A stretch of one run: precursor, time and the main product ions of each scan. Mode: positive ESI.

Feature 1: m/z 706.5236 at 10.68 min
-----
(341.0007, 12)
(362.1905, 13)
(565.3450, 81)
(566.3472, 14)
(579.3651, 45)
(594.3926, 32)
(691.4781, 97)
(692.4891, 29)
(703.5152, 14)
(706.5273, 100)
-----

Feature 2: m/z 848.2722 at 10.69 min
-----
(285.0121, 20)
(299.0625, 22)
(300.0608, 31)
(355.0724, 100)
(356.0713, 35)
(357.0702, 22)
(359.0300, 53)
(373.0853, 18)
(429.0857, 42)
(807.9949, 25)
-----

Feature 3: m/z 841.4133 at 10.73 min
-----
(311.1143, 16)
(415.1731, 36)
(416.1760, 14)
(471.2537, 13)
(563.2302, 91)
(564.2327, 89)
(619.2912, 100)
(620.2943, 64)
(675.3597, 19)
(676.3428, 20)
-----

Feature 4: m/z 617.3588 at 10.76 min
-----
(203.1103, 20)
(219.1719, 100)
(220.1773, 21)
(321.2747, 19)
(332.2165, 23)
(336.1254, 48)
(356.1333, 36)
(362.3433, 38)
(519.1877, 21)
(589.8206, 19)
-----

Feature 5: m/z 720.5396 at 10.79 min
-----
(452.3035, 25)
(548.3928, 13)
(564.4286, 20)
(565.4291, 13)
(577.5175, 19)
(608.4185, 47)
(703.4841, 16)
(705.5082, 31)
(718.0256, 16)
(720.5406, 100)
-----

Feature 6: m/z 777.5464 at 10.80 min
-----
(184.0710, 31)
(193.0902, 13)
(267.0853, 20)
(285.0995, 9)
(597.4927, 14)
(717.5185, 19)
(774.6130, 11)
(775.5323, 50)
(775.6501, 12)
(777.5506, 100)
-----

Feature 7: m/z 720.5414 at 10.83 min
-----
(496.2933, 19)
(497.2857, 8)
(548.3934, 10)
(577.5197, 11)
(579.3606, 16)
(608.4151, 72)
(609.4163, 39)
(610.4214, 13)
(705.4987, 12)
(720.5404, 100)
-----

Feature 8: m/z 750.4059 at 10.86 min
-----
(691.4889, 3)
(709.3799, 100)
(710.3859, 34)
(711.3818, 49)
(712.3822, 12)
-----

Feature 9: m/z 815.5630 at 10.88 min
-----
(184.0692, 10)
(236.0293, 32)
(238.0338, 10)
(576.5052, 11)
(599.4927, 10)
(601.5171, 100)
(602.5206, 53)
(603.5222, 23)
(605.5612, 11)
(697.4641, 11)
-----

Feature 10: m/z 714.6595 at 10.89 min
-----
(265.2470, 72)
(266.2536, 64)
(282.2809, 66)
(295.1680, 42)
(297.3050, 39)
(300.2862, 56)
(573.4964, 56)
(678.6436, 100)
(696.6484, 48)
(697.6575, 62)
-----

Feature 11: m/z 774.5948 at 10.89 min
-----
(219.1759, 22)
(267.0854, 58)
(285.0909, 35)
(293.1913, 31)
(391.2826, 19)
(511.3512, 100)
(512.3658, 26)
(513.3916, 23)
(555.4122, 19)
(774.6040, 75)
-----

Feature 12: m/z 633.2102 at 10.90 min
-----
(243.1740, 15)
(340.0871, 19)
(354.1019, 61)
(355.1018, 17)
(396.1418, 30)
(410.1614, 28)
(411.1692, 15)
(466.2239, 100)
(467.2273, 28)
(633.2118, 41)
-----

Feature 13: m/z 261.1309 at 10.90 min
-----
(186.0823, 16)
(203.0911, 13)
(213.1230, 5)
(216.1484, 10)
(226.1229, 14)
(259.1558, 14)
(261.1344, 100)
-----

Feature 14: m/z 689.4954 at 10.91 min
-----
(196.0762, 3)
(222.0434, 4)
(240.0547, 5)
(241.0660, 4)
(265.1368, 3)
(439.1938, 3)
(577.3684, 24)
(578.3721, 7)
(579.3657, 4)
(689.4952, 100)
-----

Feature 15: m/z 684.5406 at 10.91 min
-----
(193.0497, 19)
(195.0660, 7)
(221.0450, 33)
(239.0548, 100)
(251.1331, 4)
(285.1024, 4)
(295.1201, 14)
(309.0413, 4)
(400.3261, 7)
(616.5027, 4)
-----

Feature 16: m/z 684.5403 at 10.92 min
-----
(195.0664, 12)
(221.0452, 15)
(222.0465, 7)
(223.0548, 14)
(239.0538, 100)
(240.0611, 10)
(241.0714, 7)
(257.0637, 8)
(313.1277, 8)
(682.5118, 7)
-----

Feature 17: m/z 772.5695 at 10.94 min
-----
(193.0476, 6)
(250.1027, 10)
(254.1556, 6)
(323.2201, 7)
(335.2138, 9)
(391.2823, 32)
(424.2723, 13)
(425.2716, 9)
(660.4774, 6)
(772.5667, 100)
-----

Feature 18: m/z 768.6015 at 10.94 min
-----
(276.1232, 64)
(278.1374, 100)
(294.1355, 31)
(304.1195, 44)
(322.1305, 68)
(323.1376, 26)
(391.2809, 53)
(424.2661, 38)
(480.3244, 52)
(481.3368, 27)
-----

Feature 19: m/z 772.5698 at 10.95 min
-----
(266.1339, 9)
(278.1396, 8)
(279.1451, 12)
(335.2184, 19)
(354.1949, 9)
(391.2794, 40)
(392.2821, 14)
(575.4272, 17)
(770.5956, 8)
(772.5686, 100)
-----

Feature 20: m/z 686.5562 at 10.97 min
-----
(195.0645, 14)
(197.0817, 6)
(221.0471, 30)
(222.0488, 7)
(223.0611, 26)
(239.0541, 17)
(241.0715, 100)
(297.1352, 8)
(313.1257, 6)
(577.3748, 8)
-----

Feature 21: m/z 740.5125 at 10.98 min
-----
(309.2761, 16)
(338.2750, 16)
(391.2733, 16)
(577.5210, 17)
(599.4968, 100)
(600.4953, 36)
(601.5105, 27)
(603.5377, 17)
(652.5645, 16)
(737.6487, 23)
-----

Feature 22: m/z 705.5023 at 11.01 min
-----
(327.0779, 22)
(453.2171, 85)
(454.2210, 24)
(579.3632, 100)
(580.3619, 39)
(646.5218, 14)
(691.4814, 49)
(692.4783, 19)
(703.4960, 28)
(705.5103, 68)
-----

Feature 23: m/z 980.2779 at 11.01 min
-----
(225.0428, 29)
(239.0927, 93)
(299.0606, 100)
(300.0576, 30)
(355.0723, 72)
(357.0716, 29)
(359.0270, 60)
(361.0219, 29)
(429.0884, 65)
(430.0864, 29)
-----

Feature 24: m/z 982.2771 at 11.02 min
-----
(225.0418, 46)
(239.0971, 34)
(281.0504, 40)
(299.0641, 100)
(355.0700, 63)
(356.0740, 35)
(359.0272, 58)
(415.0341, 41)
(429.0859, 79)
(503.1037, 46)
-----

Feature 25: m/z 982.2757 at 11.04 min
-----
(239.0956, 45)
(295.1034, 17)
(299.0629, 61)
(341.0204, 20)
(355.0687, 100)
(357.0683, 20)
(359.0295, 63)
(360.0278, 22)
(415.0374, 43)
(429.0937, 41)
-----

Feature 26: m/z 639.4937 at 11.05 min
-----
(371.2465, 14)
(387.2880, 10)
(388.3658, 10)
(559.2140, 15)
(609.4520, 14)
(621.4114, 14)
(636.6424, 11)
(637.4374, 21)
(637.5759, 10)
(639.4981, 100)
-----

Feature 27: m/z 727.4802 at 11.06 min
-----
(278.1861, 1)
(580.3729, 4)
(706.5003, 7)
(707.5052, 5)
(708.5129, 1)
(723.4982, 1)
(724.5095, 4)
(725.4722, 3)
(725.5554, 2)
(727.4803, 100)
-----

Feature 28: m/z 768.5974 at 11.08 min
-----
(350.1956, 61)
(368.2085, 26)
(424.2683, 100)
(425.2723, 24)
(480.3334, 71)
(579.3607, 28)
(580.3602, 21)
(705.4987, 44)
(727.4818, 39)
(728.4738, 22)
-----

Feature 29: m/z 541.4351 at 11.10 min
-----
(223.2424, 6)
(261.1247, 45)
(348.1877, 8)
(357.2070, 7)
(401.2810, 100)
(402.2877, 14)
(403.3123, 5)
(422.3900, 8)
(483.3929, 5)
(541.4320, 79)
-----

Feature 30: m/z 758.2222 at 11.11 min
-----
(184.0733, 25)
(239.0959, 28)
(281.0500, 40)
(299.0619, 100)
(300.0615, 34)
(341.0175, 32)
(355.0702, 36)
(359.0286, 62)
(415.0372, 44)
(429.0888, 24)
-----

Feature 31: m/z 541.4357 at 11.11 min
-----
(195.0835, 9)
(261.1202, 24)
(282.2760, 11)
(401.2760, 69)
(402.2833, 33)
(473.2320, 6)
(525.4710, 5)
(539.3525, 5)
(539.3959, 6)
(541.4332, 100)
-----

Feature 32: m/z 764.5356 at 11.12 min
-----
(299.0618, 63)
(300.0616, 38)
(301.0593, 51)
(361.0278, 33)
(418.0350, 34)
(579.3619, 50)
(580.3600, 32)
(639.5030, 33)
(705.5005, 100)
(706.5101, 45)
-----

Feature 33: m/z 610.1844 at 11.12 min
-----
(239.0989, 33)
(281.0495, 25)
(285.0095, 42)
(299.0611, 40)
(355.0693, 100)
(356.0688, 27)
(357.0671, 17)
(400.9831, 22)
(415.0359, 17)
(418.9946, 19)
-----

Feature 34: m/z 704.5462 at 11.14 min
-----
(286.1434, 63)
(304.1529, 96)
(322.1635, 100)
(350.1607, 82)
(434.2909, 77)
(453.2189, 69)
(462.2870, 54)
(579.3590, 92)
(580.3646, 32)
(704.5397, 30)
-----

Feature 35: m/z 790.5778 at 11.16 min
-----
(184.0715, 11)
(203.1379, 7)
(263.2386, 11)
(575.5027, 100)
(576.5082, 59)
(577.5135, 17)
(705.5207, 9)
(787.5760, 9)
(788.5114, 9)
(790.5771, 41)
-----

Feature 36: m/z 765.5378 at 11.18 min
-----
(299.0626, 16)
(301.0578, 15)
(453.2203, 22)
(579.3586, 48)
(580.3643, 20)
(621.4868, 11)
(705.4981, 100)
(706.5009, 60)
(727.4824, 18)
(765.5402, 15)
-----

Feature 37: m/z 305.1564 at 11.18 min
-----
(198.0210, 5)
(221.1084, 14)
(240.8760, 17)
(305.1549, 100)
-----

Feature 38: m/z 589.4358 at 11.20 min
-----
(232.0793, 10)
(309.1227, 8)
(328.2578, 12)
(447.2519, 11)
(449.2769, 56)
(450.2797, 12)
(528.4587, 11)
(587.4659, 15)
(587.5422, 28)
(589.4333, 100)
-----

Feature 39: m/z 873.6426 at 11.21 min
-----
(194.1973, 8)
(233.1743, 13)
(307.2616, 16)
(308.2699, 8)
(579.3440, 8)
(604.5393, 8)
(727.4803, 10)
(747.4711, 11)
(808.5717, 8)
(873.6397, 100)
-----

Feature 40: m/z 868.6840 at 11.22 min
-----
(243.2096, 8)
(266.0743, 8)
(293.0657, 18)
(307.2620, 100)
(308.2650, 24)
(309.2670, 22)
(362.1606, 8)
(399.0180, 8)
(807.5687, 9)
(866.7689, 8)
-----

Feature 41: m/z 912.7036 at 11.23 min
-----
(231.1064, 10)
(257.2246, 10)
(307.2635, 100)
(727.4792, 13)
(728.4766, 17)
(853.7258, 52)
(854.7216, 27)
(855.7468, 18)
(858.6196, 10)
(910.5806, 18)
-----

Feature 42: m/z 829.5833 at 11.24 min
-----
(236.0257, 40)
(258.0250, 20)
(340.1730, 20)
(389.2470, 20)
(465.2423, 27)
(532.2366, 27)
(579.3664, 41)
(580.3694, 56)
(705.4941, 100)
(706.5035, 26)
-----

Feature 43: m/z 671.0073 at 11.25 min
-----
(186.1202, 18)
(233.1778, 16)
(297.2772, 100)
(298.2768, 18)
(330.1985, 20)
(546.3746, 19)
(561.3594, 16)
(573.4800, 17)
(668.5202, 16)
(669.4136, 18)
-----

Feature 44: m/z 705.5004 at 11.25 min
-----
(304.1510, 8)
(327.0815, 27)
(328.0778, 8)
(355.0689, 7)
(453.2183, 71)
(454.2260, 10)
(579.3588, 100)
(580.3611, 34)
(581.3703, 8)
(705.5055, 72)
-----

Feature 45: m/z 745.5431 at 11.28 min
-----
(257.1557, 17)
(279.1887, 14)
(325.3070, 16)
(601.4941, 15)
(603.5280, 35)
(705.5032, 22)
(742.5161, 43)
(743.5248, 28)
(743.6944, 15)
(745.5493, 100)
-----

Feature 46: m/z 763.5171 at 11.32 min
-----
(184.0729, 41)
(453.2150, 35)
(551.3243, 33)
(579.3539, 83)
(580.3639, 29)
(664.3170, 27)
(665.3153, 26)
(697.3037, 19)
(705.5031, 100)
(706.5065, 24)
-----

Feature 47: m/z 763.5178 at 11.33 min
-----
(184.0705, 18)
(551.3335, 27)
(579.3572, 36)
(607.3916, 30)
(664.3165, 77)
(664.4516, 19)
(666.3145, 47)
(705.5020, 100)
(706.5012, 59)
(719.3644, 20)
-----

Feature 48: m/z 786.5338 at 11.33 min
-----
(184.0729, 57)
(439.2039, 11)
(495.2675, 27)
(496.2767, 11)
(551.3301, 100)
(552.3349, 40)
(607.3925, 78)
(608.3981, 39)
(663.4537, 54)
(664.4547, 22)
-----

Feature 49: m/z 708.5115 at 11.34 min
-----
(453.2198, 19)
(495.2654, 45)
(551.3272, 100)
(552.3328, 26)
(579.3613, 36)
(607.3910, 78)
(608.3917, 27)
(663.4464, 16)
(705.5010, 24)
(706.5070, 17)
-----

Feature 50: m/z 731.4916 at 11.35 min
-----
(551.3279, 14)
(647.4229, 21)
(648.4340, 10)
(686.4413, 55)
(687.4409, 68)
(688.4452, 15)
(720.3828, 17)
(727.4781, 47)
(728.4897, 100)
(729.4872, 36)
-----

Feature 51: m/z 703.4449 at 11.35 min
-----
(327.0798, 8)
(453.2173, 20)
(454.2188, 8)
(551.3303, 10)
(561.4781, 8)
(579.3625, 24)
(607.3862, 6)
(685.4368, 100)
(686.4388, 45)
(687.4423, 9)
-----

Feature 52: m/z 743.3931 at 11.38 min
-----
(502.3984, 7)
(551.3262, 6)
(600.5032, 9)
(604.5320, 7)
(658.9897, 6)
(667.7780, 7)
(685.4332, 100)
(686.4426, 45)
(687.4443, 7)
(741.5109, 27)
-----

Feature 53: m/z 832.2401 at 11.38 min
-----
(225.0445, 13)
(239.0944, 27)
(281.0508, 15)
(299.0617, 48)
(355.0695, 100)
(356.0690, 28)
(357.0671, 14)
(359.0270, 27)
(415.0381, 21)
(429.0886, 16)
-----

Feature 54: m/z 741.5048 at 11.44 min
-----
(183.1148, 4)
(351.2089, 4)
(438.2064, 6)
(599.4952, 16)
(600.4974, 8)
(603.5358, 6)
(668.3531, 5)
(685.4402, 6)
(739.4756, 14)
(741.5000, 100)
-----

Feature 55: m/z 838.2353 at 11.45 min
-----
(239.0937, 31)
(241.0923, 28)
(299.0616, 59)
(300.0631, 28)
(301.0588, 46)
(355.0710, 81)
(356.0713, 60)
(357.0696, 100)
(358.0761, 35)
(359.0272, 31)
-----

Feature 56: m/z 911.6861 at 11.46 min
-----
(225.0472, 45)
(239.0899, 53)
(299.0606, 37)
(355.0725, 70)
(356.0671, 45)
(357.0729, 86)
(359.0297, 51)
(360.0277, 61)
(431.0857, 41)
(853.7222, 100)
-----

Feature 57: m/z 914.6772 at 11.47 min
-----
(236.0800, 11)
(311.1143, 21)
(351.1024, 10)
(374.1655, 12)
(597.4718, 14)
(616.3732, 11)
(853.7278, 54)
(854.7335, 42)
(912.6477, 33)
(914.6710, 100)
-----

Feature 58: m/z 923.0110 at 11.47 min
-----
(217.1053, 90)
(218.9987, 14)
(221.0880, 14)
(355.0706, 24)
(853.7204, 17)
(918.6549, 17)
(919.6411, 54)
(920.6614, 33)
(920.7277, 15)
(923.0130, 100)
-----

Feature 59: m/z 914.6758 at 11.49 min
-----
(312.1215, 22)
(357.0658, 14)
(417.0430, 21)
(727.4711, 13)
(853.7209, 58)
(854.7249, 45)
(855.7258, 14)
(912.6454, 21)
(912.7227, 14)
(914.6645, 100)
-----

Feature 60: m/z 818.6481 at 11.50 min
-----
(392.2762, 12)
(429.2066, 9)
(576.3767, 10)
(662.5262, 17)
(663.5338, 10)
(705.4998, 22)
(706.5121, 26)
(707.5317, 31)
(816.6647, 10)
(818.6490, 100)
-----

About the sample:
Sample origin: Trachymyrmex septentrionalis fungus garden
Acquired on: maXis
Run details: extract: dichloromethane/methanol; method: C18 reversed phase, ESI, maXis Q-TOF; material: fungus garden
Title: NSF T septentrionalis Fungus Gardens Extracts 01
